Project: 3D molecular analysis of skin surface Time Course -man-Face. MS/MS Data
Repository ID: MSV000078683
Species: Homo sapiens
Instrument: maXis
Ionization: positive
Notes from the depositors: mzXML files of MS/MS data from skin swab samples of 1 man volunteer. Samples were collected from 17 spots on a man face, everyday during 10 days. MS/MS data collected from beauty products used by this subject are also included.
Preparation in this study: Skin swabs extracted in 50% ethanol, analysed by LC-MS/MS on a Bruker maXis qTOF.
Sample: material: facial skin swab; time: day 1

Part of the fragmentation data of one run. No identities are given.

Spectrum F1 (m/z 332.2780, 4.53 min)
100.077=55
137.065=41
152.868=26
155.081=15
165.987=5
197.071=60
217.081=38
267.152=34
275.191=41
278.240=32
281.190=37
285.158=37
298.289=42
312.250=15
314.267=100
315.277=54

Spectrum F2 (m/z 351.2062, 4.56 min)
128.893=79
137.061=69
239.089=100
249.183=71
251.093=90
265.849=81
282.991=58
287.165=98
289.090=62
291.114=65
293.053=88
295.203=75
301.705=85
303.131=75
303.183=96
305.903=60
326.188=79
329.153=88
333.221=73
335.225=83
335.255=85
343.109=79

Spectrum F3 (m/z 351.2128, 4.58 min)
121.073=17
155.083=11
161.137=18
163.859=20
180.843=12
182.151=21
208.940=18
221.111=22
256.092=22
272.987=21
307.140=16
309.131=24
312.204=21
314.314=12
331.198=29
337.675=22
349.201=19
351.215=100

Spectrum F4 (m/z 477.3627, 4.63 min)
122.103=22
136.928=20
141.117=18
173.109=20
249.139=17
250.178=100
252.920=22
263.121=16
291.111=18
302.186=20
320.056=20
339.187=19
353.207=20
409.147=21
411.222=26
418.096=18
421.240=20
427.188=24
447.203=20
453.034=40
475.239=36
475.287=25

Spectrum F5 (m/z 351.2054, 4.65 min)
98.979=30
117.893=42
130.981=70
221.840=70
245.156=20
251.128=57
256.273=34
267.084=64
267.194=46
277.176=23
293.162=65
293.193=45
303.124=57
306.324=49
310.115=22
311.104=69
317.874=72
320.007=32
324.182=42
332.284=49
336.013=26
349.197=100

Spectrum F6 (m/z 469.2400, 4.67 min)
138.099=20
142.080=36
191.065=24
196.833=26
227.100=20
287.165=20
289.209=29
324.236=21
335.193=18
347.967=24
396.817=29
405.680=27
449.187=18
451.341=34
452.289=19
453.258=18
455.248=19
466.304=20
467.216=19
467.253=37
467.299=20
469.243=100

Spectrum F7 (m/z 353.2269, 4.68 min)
166.943=4
203.140=29
244.048=32
268.168=27
284.943=18
285.084=24
292.954=33
294.175=22
315.939=31
321.197=21
329.128=23
331.302=34
340.104=12
344.989=33
351.142=22
351.175=23
351.210=100
353.231=82

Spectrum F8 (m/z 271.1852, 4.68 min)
96.089=42
127.883=7
131.083=26
145.942=32
154.182=9
156.108=24
158.966=32
174.148=36
213.155=33
229.225=27
229.952=28
232.015=42
252.205=34
253.172=38
269.137=36
271.188=100

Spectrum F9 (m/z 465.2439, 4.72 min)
129.088=63
139.168=63
143.079=59
181.923=61
211.132=94
241.131=88
301.125=73
330.925=86
334.144=59
373.436=51
401.844=100
423.104=63
432.307=45
435.250=53
451.282=55
462.278=77
462.306=43
462.757=77
463.193=77
463.259=92
463.305=61

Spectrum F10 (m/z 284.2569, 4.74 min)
113.058=35
125.101=40
163.144=25
195.120=9
226.141=22
237.114=27
237.219=43
249.214=23
251.166=19
251.201=5
265.198=32
265.244=22
266.243=100
267.100=32
267.243=29
268.246=30
282.215=38

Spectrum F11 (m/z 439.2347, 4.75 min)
171.104=50
211.138=49
217.149=36
222.039=31
223.134=30
252.758=42
253.097=63
267.162=42
301.208=38
319.733=44
325.265=39
329.139=45
341.655=48
377.776=50
399.160=33
419.253=37
430.687=35
436.044=35
437.223=35
437.251=48
437.300=31
439.229=100

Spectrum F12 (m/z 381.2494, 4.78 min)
133.926=14
142.021=17
149.063=25
169.831=18
211.088=21
224.087=20
224.203=8
240.223=20
240.245=20
278.188=18
323.244=12
324.240=17
325.359=23
330.050=14
335.142=21
345.181=17
360.104=21
361.238=14
363.208=15
365.217=24
379.220=18
381.249=100

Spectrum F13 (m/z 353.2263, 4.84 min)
133.064=11
167.105=19
172.963=24
192.883=14
197.020=16
205.077=16
205.100=8
245.146=8
283.159=13
293.132=19
313.176=12
326.239=19
346.421=4
351.115=15
351.199=33
351.231=14
351.257=13
353.231=100

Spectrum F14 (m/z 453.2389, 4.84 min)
154.900=53
168.069=41
209.115=47
227.124=41
245.078=57
251.135=56
261.039=40
283.112=34
300.307=31
303.111=45
356.897=33
377.242=30
387.152=40
389.183=59
391.078=64
414.186=44
421.096=32
435.221=44
439.229=35
450.268=53
451.234=100
451.242=51

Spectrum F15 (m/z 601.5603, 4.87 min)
127.041=12
160.120=10
191.098=9
197.048=9
223.137=11
229.126=11
240.231=94
241.231=23
248.088=9
265.155=9
271.181=10
301.282=100
302.289=20
351.887=9
377.265=9
381.739=11
400.895=10
400.927=9
401.063=10
542.362=9
598.318=11
599.309=10

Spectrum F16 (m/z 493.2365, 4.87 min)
165.061=61
168.069=64
243.066=62
245.072=85
251.131=62
290.761=97
304.898=78
314.060=61
334.301=59
370.270=54
391.243=54
395.273=57
409.227=68
411.311=59
413.951=78
436.817=54
452.153=58
490.250=68
491.136=64
491.251=65
491.287=65
493.242=100

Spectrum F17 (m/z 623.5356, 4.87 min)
164.032=20
165.097=21
211.111=24
262.219=29
302.145=21
311.266=29
323.267=100
324.270=27
384.970=39
416.137=20
467.160=29
477.276=20
533.353=26
557.484=22
578.979=27
579.027=28
591.323=23
593.251=21
603.372=22
607.324=21
621.432=20
621.799=29

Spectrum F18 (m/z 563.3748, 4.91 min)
139.107=12
151.038=12
164.083=11
188.106=12
194.084=12
216.920=11
241.066=12
267.058=12
274.169=12
277.116=15
293.261=14
340.776=11
371.132=15
415.240=11
417.278=13
505.133=17
522.478=12
537.206=13
542.395=15
561.341=23
561.814=14
563.377=100

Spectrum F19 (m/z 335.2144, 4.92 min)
141.046=62
151.003=80
157.020=59
161.129=80
180.926=66
195.075=37
223.130=71
250.907=62
251.156=79
257.031=54
261.142=45
279.154=89
280.336=23
285.111=68
294.247=50
297.183=100
301.139=80
309.961=57
317.285=61
333.209=96
333.319=54
335.215=21

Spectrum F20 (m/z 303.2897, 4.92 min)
97.100=15
115.006=14
120.068=10
167.064=12
182.979=10
183.117=10
231.127=12
233.150=12
233.910=10
240.232=100
240.297=13
241.232=29
245.081=13
256.228=11
264.011=10
276.156=11
283.058=13
284.254=14
287.067=13
287.165=12
301.142=12
301.286=51

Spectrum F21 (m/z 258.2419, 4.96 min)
180.987=19
185.137=25
197.023=17
198.027=28
212.168=24
212.244=38
236.061=24
255.089=29
256.267=32
258.241=100

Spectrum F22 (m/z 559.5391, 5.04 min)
105.077=39
131.097=32
155.115=29
243.044=35
266.102=27
272.255=100
274.264=28
294.239=34
299.170=26
335.134=39
362.926=35
406.153=27
413.089=28
460.289=26
465.273=26
509.337=39
523.511=39
533.122=36
536.496=27
539.372=29
543.252=32
557.831=31

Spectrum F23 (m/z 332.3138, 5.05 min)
114.084=21
121.097=76
176.998=76
182.882=71
221.147=50
221.236=42
223.101=100
234.047=47
242.040=27
265.042=73
281.898=48
287.897=63
291.950=40
294.216=74
296.947=23
297.166=61
311.182=56
316.219=48
316.291=55
318.190=44
330.212=50
330.273=68

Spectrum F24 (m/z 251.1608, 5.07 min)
129.982=77
156.918=92
160.972=94
161.094=90
173.138=60
189.166=54
193.079=38
203.989=75
224.179=94
231.167=60
241.016=100
249.107=65
249.142=52
249.173=42

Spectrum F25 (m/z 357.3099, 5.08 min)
130.994=22
159.044=20
159.077=41
173.096=21
176.041=19
245.034=24
252.116=24
254.244=100
255.253=45
292.920=20
295.244=22
304.255=20
314.099=22
320.248=25
320.865=26
324.228=23
338.231=26
341.245=32
342.243=20
347.262=23
355.248=20
355.289=26

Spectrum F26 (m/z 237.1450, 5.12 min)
101.985=8
133.016=4
153.097=17
155.105=17
161.057=2
163.090=35
165.084=17
219.142=19
235.132=34
237.145=100

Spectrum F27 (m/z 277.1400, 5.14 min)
90.932=3
141.020=25
150.930=31
163.073=27
177.163=31
211.198=10
212.241=36
219.080=16
230.925=34
239.200=26
263.069=24
265.761=8
274.274=30
275.161=17
277.139=100

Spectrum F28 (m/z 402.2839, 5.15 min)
103.059=24
144.054=3
172.824=23
259.068=16
266.161=16
269.212=7
290.972=10
342.181=14
351.697=3
357.201=25
382.151=20
382.210=21
383.261=14
402.283=100

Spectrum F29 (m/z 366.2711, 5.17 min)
93.039=13
110.072=61
111.077=20
122.891=14
154.125=13
156.077=15
163.139=16
190.120=18
196.093=13
210.118=15
214.109=14
231.264=12
240.007=16
241.143=12
265.126=12
273.105=17
303.124=17
319.974=13
320.284=13
348.258=10
349.264=28
366.270=100

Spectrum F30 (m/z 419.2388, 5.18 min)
104.102=36
121.040=34
165.173=43
192.095=48
225.127=38
232.907=33
255.200=46
272.947=39
300.141=46
300.248=44
323.125=49
333.115=45
368.410=35
371.074=46
377.133=34
377.203=45
384.313=37
386.224=39
399.231=32
417.221=37
417.266=39
419.240=100
